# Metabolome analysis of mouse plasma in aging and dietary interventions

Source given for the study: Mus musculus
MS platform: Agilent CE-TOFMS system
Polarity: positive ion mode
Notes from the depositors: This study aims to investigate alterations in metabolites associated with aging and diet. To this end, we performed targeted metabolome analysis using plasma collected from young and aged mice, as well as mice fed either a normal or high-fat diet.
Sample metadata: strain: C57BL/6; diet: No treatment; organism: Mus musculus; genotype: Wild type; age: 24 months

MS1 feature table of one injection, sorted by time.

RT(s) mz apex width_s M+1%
1832 66.181 1.2e4 5 -
1833 66.019 8.7e3 14 -
1833 68.018 3.8e3 9 -
1833 117.010 3.2e3 5 -
1833 165.004 2.5e3 11 -
1834 425.213 6.2e3 13 -
1835 66.295 7.0e3 5 -
1836 66.818 3.5e3 6 -
1836 97.211 2.5e3 11 -
1837 66.931 3.1e3 5 -
1837 66.700 4.3e3 6 -
1837 297.239 2.7e3 11 -
1838 66.014 8.6e3 7 -
1839 68.023 4.0e3 9 -
1839 135.002 8.3e3 5 -
1839 66.253 7.7e3 5 -
1839 162.990 5.7e3 49 -
1839 107.072 4.4e3 69 16
1841 65.799 1.2e4 7 -
1842 66.249 8.2e3 7 -
1842 66.884 3.3e3 5 -
1842 385.291 2.5e3 11 -
1843 183.211 2.5e3 80 -
1843 97.203 2.5e3 5 -
1844 134.997 4.6e3 5 -
1845 66.992 3.1e3 6 -
1846 65.748 1.3e4 5 -
1846 66.408 5.9e3 5 -
1846 83.149 2.9e3 23 -
1846 117.010 2.7e3 6 -
1847 65.822 1.1e4 5 -
1847 66.441 5.5e3 6 -
1847 97.211 2.5e3 7 -
1850 135.002 4.3e3 7 -
1851 66.230 8.3e3 6 -
1851 68.998 5.6e3 132 -
1851 66.465 5.5e3 3 -
1851 182.038 2.6e3 8 -
1851 67.323 2.6e3 5 -
1851 65.743 1.4e4 3 -
1853 68.020 4.1e3 9 -
1853 68.067 2.6e3 4 -
1853 425.220 7.1e3 4 -
1853 377.330 3.7e3 517 -
1855 67.025 3.4e3 8 -
1855 67.275 2.7e3 5 -
1855 134.997 6.4e3 5 -
1856 64.984 2.6e3 7 -
1856 74.135 2.6e3 9 -
1857 165.059 3.6e3 82 -
1857 67.370 2.6e3 3 -
1859 66.898 3.4e3 5 -
1860 425.213 6.3e3 29 -
1860 66.874 3.4e3 5 -
1861 97.173 3.8e3 11 -
1861 107.069 4.0e3 7 -
1862 66.813 3.7e3 4 -
1862 67.332 2.5e3 5 -
1863 66.568 4.6e3 3 -
1863 64.980 2.6e3 5 -
1864 66.921 3.4e3 5 -
1864 68.071 2.6e3 5 -
1865 162.995 3.1e3 5 -
1866 116.996 5.3e3 7 -
1866 385.291 2.5e3 25 -
1867 66.019 8.6e3 12 -
1869 66.474 5.2e3 5 -
1870 297.239 2.6e3 8 -
1871 66.180 1.3e4 7 -
1871 66.672 4.2e3 5 -
1873 135.002 6.0e3 11 -
1873 68.019 4.1e3 15 -
1873 165.059 3.6e3 15 -
1873 68.997 5.4e3 11 -
1873 162.990 4.2e3 17 -
1874 116.986 5.7e3 15 -
1874 297.245 2.5e3 16 -
1875 66.775 3.8e3 9 -
1876 425.219 7.0e3 8 -
1877 311.260 4.4e3 5 -
1878 66.455 5.3e3 5 -
1878 66.719 4.3e3 9 -
1879 68.023 4.1e3 10 -
1879 66.181 1.3e4 3 -
1881 65.902 1.0e4 6 -
1881 116.997 4.8e3 7 -
1881 66.606 4.5e3 5 -
1883 66.230 7.9e3 11 -
1884 68.998 5.5e3 63 -
1884 67.162 3.4e3 5 -
1884 385.291 2.6e3 13 -
1885 151.089 4.5e3 17 -
1885 297.239 2.6e3 9 -
1886 68.020 4.3e3 10 -
1886 68.072 2.6e3 5 -
1887 66.606 4.6e3 4 -
1888 425.213 6.5e3 17 -
1888 97.171 4.6e3 21 -
1889 66.160 1.3e4 3 -
1889 107.072 3.7e3 26 -
1892 135.002 7.3e3 17 -
1892 84.962 3.7e3 5 -
1892 297.245 2.9e3 19 -
1892 179.027 2.6e3 511 -
1892 97.216 2.5e3 4 -
1893 162.991 5.4e3 6 -
1893 111.991 2.8e3 6 -
1893 66.818 3.5e3 6 -
1895 117.009 2.9e3 5 -
1895 87.080 2.9e3 16 -
1895 67.166 3.6e3 10 -
1895 67.026 3.2e3 5 -
1896 67.239 2.8e3 4 -
1897 66.851 3.5e3 5 -
1898 66.230 8.1e3 7 -
1898 311.254 4.5e3 21 -
1898 68.021 4.2e3 5 -
1898 83.149 2.8e3 20 -
1900 425.219 6.6e3 8 -
1900 297.239 2.8e3 18 -
1901 65.996 8.9e3 5 -
1902 134.997 4.5e3 7 -
1902 162.990 3.7e3 4 -
1904 66.024 8.8e3 3 -
1905 66.182 1.3e4 6 -
1905 83.149 2.8e3 6 -
1905 97.216 2.5e3 6 -
1906 151.089 4.4e3 38 -
1907 425.212 6.3e3 25 -
1907 116.996 4.5e3 6 -
1907 66.160 1.3e4 15 -
1907 67.266 2.7e3 3 -
1909 74.136 2.7e3 13 -
1911 66.662 4.5e3 8 -
1911 66.766 3.9e3 7 -
1911 66.992 3.1e3 10 -
1911 67.398 2.5e3 12 -
1911 66.028 8.7e3 8 -
1911 66.230 8.3e3 5 -
1914 66.253 7.8e3 9 -
1914 68.022 4.2e3 15 -
1915 116.986 4.6e3 3 -
1915 117.010 2.9e3 3 -
1916 297.245 2.6e3 40 -
1917 66.964 3.0e3 4 -
1918 134.997 5.9e3 12 -
1918 162.991 4.8e3 38 -
1918 135.027 2.9e3 6 -
1919 83.149 2.8e3 4 -
1919 125.039 3.2e3 67 -
1919 51.106 2.6e3 57 -
1921 66.427 5.9e3 7 -
1921 182.033 2.7e3 5 -
1922 297.239 2.7e3 10 -
1923 107.072 3.9e3 48 -
1923 68.023 3.8e3 6 -
1923 66.926 3.2e3 7 -
1925 66.352 6.4e3 3 -
1925 67.389 2.5e3 6 -
1925 67.257 2.7e3 3 -
1926 87.080 2.7e3 23 -
1927 66.024 8.8e3 13 -
1927 165.059 3.4e3 69 -
1927 67.025 3.2e3 7 -
1927 116.996 5.9e3 11 -
1927 97.211 3.7e3 5 -
1927 182.038 2.7e3 5 -
1930 311.254 4.4e3 29 -
1931 68.019 4.3e3 5 -
1932 65.939 9.9e3 5 -
1932 67.304 2.6e3 6 -
1933 66.230 8.6e3 8 -
1933 151.095 3.8e3 6 -
1937 66.403 6.0e3 3 -
1937 66.785 3.7e3 5 -
1938 167.023 2.0e4 5 -
1938 66.324 6.6e3 9 -
1939 66.028 8.5e3 11 -
1939 311.254 4.8e3 67 -
1939 68.017 3.8e3 11 -
1939 164.984 2.6e3 9 -
1939 165.013 2.5e3 9 -
1940 66.888 3.5e3 8 -
1940 297.239 2.6e3 15 -
1941 66.644 4.2e3 5 -
1943 66.902 3.5e3 5 -
1943 68.076 2.6e3 7 -
1944 66.160 1.3e4 13 -
1944 67.209 3.0e3 5 -
1945 116.986 5.2e3 17 -
1945 67.002 3.1e3 7 -
1945 135.002 5.9e3 23 -
1945 117.010 3.2e3 17 -
1945 67.238 2.9e3 5 -
1946 66.182 1.2e4 8 -
1946 107.069 3.3e3 4 -
1946 66.926 3.2e3 5 -
1947 425.213 6.4e3 20 -
1947 66.549 4.9e3 10 -
1948 68.998 5.5e3 16 -
1948 182.033 3.2e3 25 -
1948 66.955 3.2e3 8 -
1949 385.291 2.8e3 65 -
1950 66.756 4.0e3 5 -
1950 67.346 2.5e3 5 -
1951 64.018 4.5e3 365 -
1951 66.206 9.7e3 6 -
1952 67.025 3.1e3 5 -
1953 66.168 1.3e4 5 -
1953 66.342 6.4e3 5 -
1953 162.990 4.5e3 13 -
1953 67.313 2.6e3 5 -
1954 425.220 6.7e3 40 -
1955 182.038 2.6e3 7 -
1955 165.004 2.5e3 6 -
1957 413.323 3.7e3 532 -
1959 97.171 7.6e3 211 -
1959 66.371 6.1e3 5 -
1959 87.042 4.2e3 1218 -
1961 116.996 5.2e3 5 -
1961 162.995 3.8e3 7 -
1961 457.353 3.1e3 105 -
1961 182.033 2.9e3 31 -
1961 69.000 4.8e3 8 -
1963 65.972 9.2e3 6 -
1963 66.399 5.9e3 5 -
1964 116.986 4.5e3 7 -
1964 117.010 2.8e3 7 -
1965 64.980 2.6e3 11 -
1966 107.072 3.5e3 33 -
1966 67.417 2.5e3 5 -
1967 66.860 3.6e3 9 -
1967 66.446 5.8e3 9 -
1968 66.024 8.6e3 11 -
1969 425.220 6.9e3 6 -
1969 66.657 4.4e3 6 -
1969 67.219 2.8e3 8 -
1970 66.493 5.2e3 5 -
1970 66.559 4.7e3 5 -
1971 116.996 5.9e3 6 -
1971 165.059 3.1e3 7 -
1971 135.002 5.8e3 10 -
1971 162.995 4.0e3 4 -
1973 425.213 6.4e3 3 -
1973 151.090 4.2e3 93 -
1973 87.080 2.7e3 29 -
1973 97.202 2.5e3 6 -
1974 66.738 4.1e3 7 -
1975 66.319 6.6e3 5 -
1976 68.017 4.0e3 7 -
1976 67.238 2.9e3 7 -
1977 67.021 3.2e3 6 -
1977 66.390 5.7e3 5 -
1977 67.285 2.5e3 7 -
1980 69.000 4.9e3 22 -
1980 68.077 3.0e3 7 -
1981 68.023 3.9e3 56 -
1982 162.991 5.1e3 6 21
1982 165.059 3.4e3 25 -
1982 84.962 3.2e3 43 -
1982 165.004 2.6e3 21 -
1983 165.063 3.7e3 15 -
1983 67.209 3.0e3 9 -
1986 66.757 3.8e3 7 -
1989 65.855 1.1e4 4 -
1989 369.301 4.5e3 207 -
1989 487.359 3.3e3 393 -
1989 67.361 2.6e3 5 -
1991 425.213 6.6e3 22 -
1991 134.996 4.6e3 6 -
1992 66.343 6.2e3 5 -
1992 107.069 3.9e3 4 -
1992 66.898 3.4e3 6 -
1992 68.075 2.6e3 5 -
1993 66.259 7.5e3 5 -
1993 66.719 4.2e3 11 -
1994 66.231 8.5e3 6 -
1994 66.483 5.3e3 8 -
1997 67.285 2.8e3 4 -
1998 65.930 9.6e3 7 -
1999 65.996 8.7e3 7 -
2000 297.239 2.6e3 15 -
2001 117.010 2.6e3 3 -
2001 83.149 3.0e3 25 -
2001 84.076 2.6e3 51 -
2002 66.451 5.4e3 4 -
2002 66.587 4.6e3 7 -
2003 64.980 2.7e3 8 -
2004 425.220 6.8e3 10 -
2005 66.028 8.5e3 5 -
2007 66.422 5.5e3 9 -
2008 87.042 3.1e3 41 -
2009 65.753 1.4e4 4 -
2009 457.346 3.0e3 7 -
2009 51.105 2.7e3 45 -
2010 297.239 2.5e3 5 -
2012 117.010 3.0e3 10 -
2012 67.285 2.6e3 8 -
2013 65.995 8.6e3 8 -
2013 67.016 3.1e3 4 -
2014 182.033 3.1e3 35 -
2015 68.021 4.1e3 25 -
2016 65.991 9.0e3 5 -
2016 66.907 3.3e3 10 -
2016 64.971 2.8e3 4 -
2017 66.841 3.5e3 5 -
2017 65.818 1.2e4 7 -
2018 66.024 8.7e3 5 -
2018 135.002 5.5e3 26 -
2018 66.738 3.9e3 5 -
2018 297.245 2.6e3 21 -
2019 66.258 7.3e3 7 -
2019 153.034 6.6e3 9 -
2021 116.986 4.2e3 4 -
2021 457.346 2.6e3 6 -
2022 87.080 2.6e3 77 -
2023 66.024 8.4e3 5 -
2024 65.864 1.1e4 5 -
2024 385.291 2.6e3 36 -
2025 66.296 7.3e3 10 -
2025 135.002 5.4e3 17 -
2025 116.996 5.2e3 9 -
2025 66.498 5.1e3 5 -
2027 162.991 4.2e3 43 -
2027 66.709 3.9e3 5 -
2027 84.962 3.0e3 20 -
2028 165.059 4.2e3 72 -
2028 165.003 3.2e3 14 -
2031 66.300 7.0e3 3 -
2031 297.245 2.5e3 17 -
2031 83.149 3.4e3 32 -
2034 66.446 5.6e3 6 -
2035 116.986 4.6e3 11 -
2035 66.898 3.6e3 7 -
2036 107.072 4.2e3 106 -
2036 68.021 3.9e3 5 -
2036 84.077 2.5e3 83 -
2037 67.025 3.2e3 9 -
2039 66.160 1.3e4 9 -
2039 425.213 6.8e3 7 -
2039 425.219 6.2e3 5 -
2041 385.291 2.6e3 5 -
2041 183.211 2.7e3 213 -
2042 66.634 4.3e3 5 -
2043 116.996 5.2e3 9 -
2044 165.003 2.8e3 11 -
2045 67.002 3.2e3 5 -
2047 66.451 5.3e3 7 -
2048 267.228 2.5e3 24 -
2049 457.353 3.0e3 118 -
2049 67.247 2.7e3 7 -
2050 67.025 3.3e3 5 -
2051 66.286 7.1e3 11 -
2051 66.813 3.6e3 8 -
2052 68.071 2.7e3 3 -
2052 51.105 2.6e3 25 -
2052 197.224 2.5e3 6 -
2054 65.762 1.3e4 3 -
2055 311.254 4.7e3 75 -
2055 65.991 8.8e3 7 -
2055 385.291 2.5e3 20 -
2055 68.076 2.4e3 5 -
2056 425.213 6.1e3 12 27
2056 68.021 4.3e3 11 -
2057 135.002 5.4e3 8 -
2057 83.149 2.9e3 7 -
2058 425.220 6.4e3 17 26
2058 164.995 5.6e3 3 -
2059 66.992 3.1e3 4 -
2060 134.997 6.6e3 9 -
2061 117.010 3.0e3 13 -
2061 66.512 5.1e3 5 -
2062 66.230 8.3e3 21 -
2062 162.990 4.6e3 33 -
2065 65.963 9.0e3 5 -
2067 66.596 4.4e3 6 -
2069 65.715 1.5e4 4 -
2069 66.024 8.6e3 12 -
2069 83.149 3.1e3 9 -
2070 87.080 2.6e3 16 -
2071 66.747 4.1e3 5 -
2071 68.023 4.0e3 7 -
2071 297.239 2.5e3 9 -
2073 66.436 5.6e3 8 -
2073 116.986 5.4e3 26 -
2073 65.949 9.3e3 5 -
2075 125.039 3.0e3 193 -
2076 116.996 5.9e3 9 -
2076 162.991 4.1e3 11 -
2077 66.460 5.4e3 5 -
2077 83.149 2.9e3 22 -
2077 135.002 5.9e3 18 -
2077 84.962 3.0e3 61 -
2078 182.038 2.6e3 14 -
2079 66.230 8.1e3 15 -
2082 66.319 6.5e3 4 -
2082 67.294 2.7e3 5 -
2083 117.010 3.2e3 26 -
2083 67.204 3.0e3 7 -
2085 66.804 3.6e3 4 -
